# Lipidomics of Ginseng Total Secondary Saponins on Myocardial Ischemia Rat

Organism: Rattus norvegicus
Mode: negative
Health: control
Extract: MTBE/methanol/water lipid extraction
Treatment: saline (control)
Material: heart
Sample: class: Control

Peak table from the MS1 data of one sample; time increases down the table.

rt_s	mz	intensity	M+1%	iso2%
643	481.296	1.4e4	-	-
643	435.290	1.1e4	-	-
643	971.507	1.0e4	39	-
643	719.563	6.5e3	-	-
643	457.334	6.2e3	-	-
643	461.249	6.1e3	-	-
643	721.578	4.7e3	-	-
643	455.318	4.5e3	-	-
643	774.433	4.0e3	-	-
643	740.457	3.9e3	62	-
643	623.236	2.4e3	-	-
643	923.876	1.3e3	142	-
644	949.670	1.2e4	50	-
644	904.574	1.0e4	47	-
644	461.758	9.5e3	-	-
644	610.418	9.1e3	-	-
644	541.307	9.0e3	-	-
644	790.428	8.0e3	-	-
644	677.497	6.4e3	-	-
644	600.390	6.3e3	-	-
644	413.278	5.6e3	31	-
644	1017.706	5.1e3	-	-
644	989.672	4.9e3	-	-
644	1102.758	3.7e3	-	-
644	800.500	3.4e3	-	-
644	759.421	3.2e3	-	-
644	923.807	2.7e3	-	-
644	923.283	2.2e3	245	-
644	923.789	2.0e3	64	-
644	923.182	2.0e3	-	-
644	923.932	1.9e3	-	-
644	924.091	1.9e3	151	-
644	715.531	1.8e3	-	-
644	923.242	1.7e3	96	-
644	924.331	1.5e3	-	-
644	924.627	1.5e3	-	-
644	924.071	1.4e3	157	-
644	923.221	1.4e3	161	-
644	923.231	1.3e3	169	-
644	923.021	1.3e3	205	-
645	762.513	1.3e4	30	-
645	875.597	6.6e3	57	-
645	426.788	5.8e3	-	-
645	627.409	5.5e3	-	-
645	712.432	5.2e3	55	-
645	969.489	3.1e3	-	-
645	472.743	3.0e3	-	-
645	923.849	2.1e3	-	-
645	923.863	1.7e3	108	-
645	742.444	1.7e3	-	-
645	828.533	1.6e3	-	-
645	923.201	1.1e3	-	-
645	922.793	1.1e3	162	-
646	1003.689	5.6e3	-	-
646	792.493	3.5e3	-	-
646	736.479	3.4e3	-	-
646	853.553	2.5e3	-	-
646	945.430	1.5e3	-	-
647	1029.451	3.2e3	-	-
647	1149.454	2.7e3	-	-
647	807.417	2.4e3	-	-
647	758.402	1.8e3	-	-
647	923.993	1.6e3	-	-
647	924.309	1.3e3	129	-
648	923.823	1.6e3	-	-
650	961.462	7.8e3	49	-
650	1081.465	7.0e3	55	-
650	973.522	3.9e3	45	-
650	1003.447	2.8e3	-	-
650	924.051	1.2e3	-	-
651	924.434	2.1e3	-	-
651	923.778	1.2e3	-	-
652	925.486	3.7e3	-	-
653	536.373	3.8e3	-	-
654	533.362	3.8e3	-	-
656	562.389	4.0e3	-	-
657	949.523	1.2e4	66	-
657	712.397	3.5e3	-	-
658	921.492	8.2e3	53	-
659	661.276	3.7e3	-	-
660	835.454	3.8e3	65	-
662	727.452	5.2e3	-	-
663	762.426	8.1e3	64	-
663	899.508	2.7e3	-	-
665	726.449	1.1e4	-	-
665	611.380	9.7e3	-	-
665	773.458	7.6e3	-	-
665	789.446	2.7e3	-	-
665	760.417	2.5e3	-	-
666	947.506	8.7e3	-	-
666	883.451	7.1e3	46	-
666	699.420	2.9e3	-	-
666	623.237	2.8e3	-	-
666	757.423	1.8e3	-	-
666	714.412	1.7e3	-	-
667	600.389	5.7e3	37	-
667	971.506	5.1e3	48	-
667	610.418	4.1e3	-	-
667	677.496	3.8e3	-	-
667	838.594	3.5e3	-	-
